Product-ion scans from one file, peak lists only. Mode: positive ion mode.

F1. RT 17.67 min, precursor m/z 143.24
134.61	10
133.98	32
131.88	7
131.26	100
130.59	3
125.84	2
124.94	7
123.90	3
122.94	5
122.40	45
101.88	3
100.87	21
97.92	5
96.88	76
95.90	7
83.86	1
73.88	6
59.88	1

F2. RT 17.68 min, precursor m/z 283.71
274.27	30
273.59	47
267.02	7
266.07	22
265.07	42
264.39	5
247.26	10
219.02	8
193.75	8
193.04	62
192.37	100
170.14	5
168.94	5
165.98	7
155.93	7
153.97	15
151.89	9
150.89	4

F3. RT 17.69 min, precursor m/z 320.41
312.02	100
304.08	35
303.01	40
302.08	27
301.12	46
277.00	7
276.05	6
275.01	7
274.04	5
261.07	13
260.05	7
259.07	11
245.94	12
229.95	6
205.06	5
204.05	27
191.00	7
139.95	8

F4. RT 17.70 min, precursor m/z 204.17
186.91	70
185.92	100
185.25	25
175.19	39
168.03	19
162.24	25
161.00	11
158.06	17
141.00	10
129.08	14
125.98	8
117.00	11
115.94	77
100.19	6
98.89	9
97.97	20
84.22	6
73.87	6

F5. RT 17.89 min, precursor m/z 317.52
300.08	33
299.05	100
298.11	22
284.22	6
272.02	8
271.01	15
256.99	19
248.94	6
226.47	7
201.00	11
200.10	10
198.99	10
187.97	6
185.96	8
169.93	14
136.92	6
117.96	8
115.85	6

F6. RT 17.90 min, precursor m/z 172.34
162.81	10
160.05	29
154.97	70
153.87	100
152.85	57
151.16	10
144.06	18
143.13	17
130.00	22
129.02	20
126.85	63
125.90	33
124.99	18
112.06	14
99.86	16
86.01	12
84.97	53
83.88	10

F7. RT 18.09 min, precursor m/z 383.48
366.05	15
365.09	12
364.12	13
352.22	4
338.13	3
337.09	3
335.82	17
323.98	13
323.01	3
322.04	4
292.53	3
285.07	3
269.11	3
267.07	4
229.97	3
202.98	100
155.95	5
140.00	4

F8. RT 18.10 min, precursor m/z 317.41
300.06	43
299.04	100
298.10	32
288.86	9
272.10	12
271.01	15
256.86	18
226.95	11
203.04	10
200.95	10
200.01	12
199.05	24
197.94	10
196.02	19
189.05	10
169.99	17
117.88	14
115.92	11

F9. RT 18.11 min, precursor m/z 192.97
183.74	16
183.03	47
176.02	3
174.88	26
173.93	100
166.09	3
164.98	3
164.00	4
162.65	9
161.95	16
150.00	2
147.71	2
146.86	6
124.78	6
122.91	4
119.91	3
62.72	3
61.81	2

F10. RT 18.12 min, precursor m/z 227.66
211.03	59
210.01	100
209.06	81
203.87	11
193.00	2
185.93	28
182.93	3
181.99	3
180.97	2
169.02	11
168.01	5
166.92	5
151.93	25
129.94	2
117.94	4
97.90	8
95.94	4
83.83	19

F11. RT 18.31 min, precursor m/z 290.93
281.00	22
274.13	1
273.08	9
272.15	14
230.85	7
229.92	3
220.11	5
219.03	5
218.17	1
208.56	2
206.83	2
201.10	1
200.55	4
199.99	100
190.92	1
185.00	1
176.01	1
175.00	12

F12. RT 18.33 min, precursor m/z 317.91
300.08	57
299.02	100
288.88	11
284.13	11
282.15	7
274.18	10
272.05	11
271.04	24
256.86	28
248.93	6
226.93	13
201.03	9
200.04	7
189.10	6
187.95	8
185.94	7
170.08	14
117.90	8

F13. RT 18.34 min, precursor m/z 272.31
260.04	13
257.19	14
253.86	100
252.84	34
243.16	14
242.04	8
240.97	26
236.32	9
235.03	21
229.96	42
212.10	11
199.17	24
185.95	35
184.77	9
159.17	28
158.17	80
142.27	8
140.92	12

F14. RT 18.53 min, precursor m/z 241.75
232.25	5
231.59	4
225.10	100
224.06	13
222.94	48
210.75	6
200.01	4
198.03	4
197.02	4
196.03	6
195.09	3
180.83	30
177.84	12
167.90	12
151.92	6
150.80	35
129.05	5
111.86	4

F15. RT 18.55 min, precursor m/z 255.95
246.36	4
239.07	14
238.04	100
237.07	15
227.02	3
221.09	5
218.84	4
213.10	6
212.08	3
209.99	4
197.04	11
196.04	99
195.08	100
194.02	15
165.03	2
157.92	3
139.98	2
122.88	11

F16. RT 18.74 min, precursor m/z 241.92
233.15	3
231.82	6
225.07	100
224.03	22
222.96	35
211.03	4
198.09	5
196.98	4
196.06	6
195.12	4
181.86	4
180.84	28
177.90	10
167.87	6
152.00	5
150.83	29
128.94	5
111.88	3

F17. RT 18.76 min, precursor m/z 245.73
229.07	21
228.04	76
227.00	68
217.99	8
217.04	73
203.91	13
202.07	21
199.98	27
185.94	16
184.95	11
182.03	16
181.04	100
169.81	9
155.94	23
148.02	9
147.02	9
128.98	18
119.99	39

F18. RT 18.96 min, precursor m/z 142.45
134.44	7
133.93	2
131.08	7
130.19	5
124.95	4
123.90	5
122.33	3
121.37	2
109.76	2
101.88	2
100.85	25
97.96	3
96.87	100
95.92	12
75.91	2
74.91	7
73.85	10
59.79	1

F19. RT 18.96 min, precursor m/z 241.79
232.41	4
225.05	100
223.95	18
222.95	47
217.80	4
212.03	4
210.32	4
200.04	6
198.10	4
197.00	5
196.01	6
194.92	5
180.81	29
177.87	8
167.86	11
151.84	7
150.83	36
129.08	6

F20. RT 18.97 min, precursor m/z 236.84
219.03	9
218.00	15
208.95	8
208.06	27
192.96	6
191.98	43
190.93	10
176.94	13
166.97	32
165.96	20
162.95	19
162.00	7
148.89	100
132.83	11
118.97	14
117.95	15
110.97	10
109.91	12

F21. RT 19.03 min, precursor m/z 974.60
957.48	36
956.77	95
955.77	100
954.76	42
951.86	29
950.85	34
937.30	28
936.10	24
931.39	34
929.11	79
928.05	63
915.37	47
914.32	26
909.31	44
901.14	26
899.66	53
883.87	26
871.64	29

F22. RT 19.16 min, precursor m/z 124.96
122.95	7
121.88	73
121.36	25
118.91	12
116.01	15
115.16	36
113.48	60
112.80	100
106.99	31
103.97	24
101.96	13
100.85	28
97.01	31
84.83	95
83.85	27
82.77	48
73.95	8
56.79	10

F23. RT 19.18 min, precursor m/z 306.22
290.02	13
289.09	29
288.03	73
287.02	73
282.85	21
275.02	18
260.97	26
259.93	12
258.90	11
246.90	34
246.02	31
245.00	24
215.06	20
211.13	18
199.94	26
189.07	84
175.93	15
117.93	100

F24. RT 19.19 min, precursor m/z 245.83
236.05	9
229.02	26
228.04	93
226.98	83
218.05	10
217.02	83
203.94	15
202.02	24
200.85	11
199.96	36
186.09	16
185.03	13
181.01	100
169.87	10
155.93	26
146.92	15
128.95	27
119.94	43

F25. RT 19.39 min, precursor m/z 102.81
99.12	10
91.15	13
90.28	100
84.92	2
83.83	5
82.47	1
81.88	2
81.32	23
73.85	1

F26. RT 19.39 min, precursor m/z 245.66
236.33	10
229.00	20
228.05	84
226.99	82
218.11	13
217.01	90
214.99	10
203.95	10
202.03	25
199.97	29
185.92	17
184.95	11
182.04	13
181.00	100
155.96	20
147.95	11
129.01	29
119.98	40

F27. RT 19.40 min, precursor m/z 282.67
273.67	6
273.06	44
272.54	2
265.07	10
264.07	5
251.97	1
250.21	1
247.18	4
245.94	2
212.26	1
200.30	2
193.04	1
192.53	14
192.00	100
183.00	2
166.01	1
149.95	3
139.96	2

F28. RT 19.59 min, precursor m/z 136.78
134.37	5
133.44	19
132.86	29
128.04	4
127.48	8
124.96	16
124.10	100
119.96	14
118.90	50
117.93	13
116.61	5
115.15	17
112.76	5
108.10	8
94.87	6
90.91	18
69.87	7
58.99	4

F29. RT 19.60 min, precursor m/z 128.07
127.71	6
118.64	9
116.39	5
115.87	23
115.34	26
110.84	6
109.87	100
108.86	26
106.65	11
99.79	18
98.85	8
86.87	10
85.82	47
84.77	21
83.88	7
82.86	21
81.95	14
80.95	9

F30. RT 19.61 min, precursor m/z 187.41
177.87	4
177.07	5
174.82	8
170.99	8
169.91	23
168.95	68
167.90	14
159.94	8
158.94	10
157.96	24
145.92	100
143.94	9
141.92	13
141.01	5
129.99	6
123.89	50
112.90	4
69.94	4

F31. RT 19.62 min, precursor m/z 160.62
151.35	100
150.33	24
148.01	92
142.96	76
141.94	56
139.31	35
132.85	59
131.96	69
130.55	20
129.90	18
117.89	39
115.87	24
114.88	26
113.92	80
100.80	50
99.90	14
89.94	22
59.85	36

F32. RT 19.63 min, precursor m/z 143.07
133.63	5
125.83	8
124.83	23
123.89	20
116.10	8
115.52	5
114.85	100
106.93	7
101.03	11
100.02	7
98.97	8
97.89	15
96.66	4
95.88	7
85.98	4
70.09	5
69.57	4
55.96	4

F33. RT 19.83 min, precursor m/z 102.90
99.12	10
91.07	17
90.25	100
84.81	2
83.86	6
82.03	2
81.37	27
73.97	1

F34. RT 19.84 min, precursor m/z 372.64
355.12	6
354.19	6
353.22	2
311.85	1
282.77	1
281.83	9
281.00	2
257.04	3
256.00	2
255.09	19
254.09	100
253.03	1
191.96	20
118.90	1
117.92	23

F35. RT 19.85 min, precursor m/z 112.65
110.00	3
109.41	7
108.76	52
103.89	1
102.87	2
100.62	30
99.86	100
94.88	6
93.95	1
91.45	3
90.84	14
83.82	6
74.02	1
67.88	1

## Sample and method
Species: Streptomyces coelicolor
Mass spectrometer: LTQ FT
Preparation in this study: nanoDESI-MS directly from colonies on agar; polar and non-polar extraction solvents; LTQ FT instrument.
Sample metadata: time: day 3; method: nanoDESI-MS polar; material: colony on agar; treatment: HYM signaling metabolite
Data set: Streptomyces coelicolor vs. bacterial signaling molecules
Repository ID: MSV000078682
